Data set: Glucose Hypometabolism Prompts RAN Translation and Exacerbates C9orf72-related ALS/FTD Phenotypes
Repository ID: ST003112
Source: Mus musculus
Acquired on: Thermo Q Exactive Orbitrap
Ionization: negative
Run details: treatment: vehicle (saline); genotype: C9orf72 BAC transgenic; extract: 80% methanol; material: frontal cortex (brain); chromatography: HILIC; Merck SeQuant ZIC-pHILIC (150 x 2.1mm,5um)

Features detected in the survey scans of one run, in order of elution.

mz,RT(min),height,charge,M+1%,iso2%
286.069,9.46,3.1e4,-,-,-
361.125,9.46,2.9e4,-,-,-
126.056,9.46,2.9e4,-,-,-
79.031,9.46,2.6e4,-,-,-
201.124,9.46,2.5e4,-,-,-
157.025,9.46,2.3e4,-,-,-
138.056,9.46,2.0e4,-,-,-
165.030,9.46,2.0e4,-,-,-
292.072,9.48,1.9e5,-,-,-
775.337,9.48,9.6e4,1,25,-
310.125,9.48,9.5e4,-,-,-
324.057,9.48,6.7e4,-,-,-
346.127,9.48,4.8e4,-,-,-
671.285,9.48,4.1e4,-,-,-
304.068,9.48,3.5e4,-,-,-
215.039,9.48,3.1e4,-,-,-
130.100,9.50,1.0e5,-,-,-
342.054,9.50,1.0e5,-,-,-
780.373,9.50,7.0e4,1,40,-
89.047,9.50,5.7e4,-,-,-
165.055,9.50,2.4e4,-,-,-
117.039,9.50,2.0e4,-,-,-
268.105,9.50,1.7e4,-,-,-
322.089,9.52,7.9e4,-,-,-
911.441,9.52,5.5e4,1,40,-
322.078,9.52,3.0e4,-,-,-
109.029,9.52,2.5e4,-,-,-
185.045,9.52,2.5e4,-,-,-
245.114,9.52,2.2e4,-,-,-
649.303,9.54,2.3e5,1,27,-
518.234,9.54,1.2e5,1,15,-
88.019,9.54,1.0e5,-,-,-
125.900,9.54,1.0e5,-,-,-
130.070,9.54,7.4e4,-,-,-
239.140,9.54,6.5e4,-,-,-
245.043,9.54,4.0e4,-,-,-
272.074,9.54,3.1e4,-,-,-
99.045,9.54,2.8e4,-,-,-
250.057,9.54,2.7e4,-,-,-
103.004,9.54,2.6e4,-,-,-
179.045,9.54,2.6e4,-,-,-
161.035,9.54,2.1e4,-,-,-
127.051,9.56,2.7e5,-,-,-
130.102,9.56,2.6e5,-,-,-
130.058,9.56,1.9e5,-,-,-
130.024,9.56,1.7e5,-,-,-
122.025,9.56,1.7e5,-,-,-
130.069,9.56,1.6e5,-,-,-
288.051,9.56,6.5e4,-,-,-
228.039,9.56,6.3e4,-,-,-
213.068,9.56,4.9e4,-,-,-
228.030,9.56,2.9e4,-,-,-
125.044,9.56,2.7e4,-,-,-
100.012,9.56,2.5e4,-,-,-
226.050,9.58,1.1e5,-,-,-
220.094,9.58,4.8e4,-,-,-
177.034,9.58,3.8e4,-,-,-
299.105,9.58,3.6e4,-,-,-
155.035,9.58,3.1e4,-,-,-
430.147,9.58,2.9e4,-,-,-
128.040,9.58,2.8e4,-,-,-
364.052,9.58,2.3e4,-,-,-
785.409,9.60,2.7e5,1,34,-
166.039,9.60,2.4e5,-,-,-
187.097,9.60,2.0e5,-,-,-
156.998,9.60,1.3e5,-,-,-
284.117,9.60,1.1e5,-,-,-
297.108,9.60,1.1e5,-,-,-
262.128,9.60,8.6e4,-,-,-
916.478,9.60,8.6e4,1,40,-
168.036,9.60,8.0e4,-,-,-
341.150,9.60,6.9e4,-,-,-
97.028,9.60,5.9e4,-,-,-
228.064,9.60,5.4e4,-,-,-
321.105,9.60,5.2e4,-,-,-
361.007,9.60,4.2e4,-,-,-
171.077,9.60,4.0e4,-,-,-
359.099,9.60,3.8e4,-,-,-
143.046,9.60,3.2e4,-,-,-
414.170,9.60,2.5e4,-,-,-
118.014,9.60,2.2e4,-,-,-
108.020,9.62,2.2e5,-,-,-
152.044,9.62,1.3e5,-,-,-
293.997,9.62,1.0e5,-,-,-
139.040,9.62,2.5e4,-,-,-
158.126,9.62,2.3e4,-,-,-
414.183,9.62,2.2e4,-,-,-
163.015,9.62,2.1e4,-,-,-
208.992,9.62,1.9e4,-,-,-
211.083,9.64,1.8e5,-,-,-
88.062,9.64,1.4e5,-,-,-
283.029,9.64,7.8e4,-,-,-
127.004,9.64,6.1e4,-,-,-
279.035,9.64,4.9e4,-,-,-
129.859,9.64,4.3e4,-,-,-
304.981,9.64,4.3e4,-,-,-
273.120,9.64,4.2e4,-,-,-
427.147,9.64,3.6e4,-,-,-
202.083,9.64,3.6e4,-,-,-
99.020,9.64,3.3e4,-,-,-
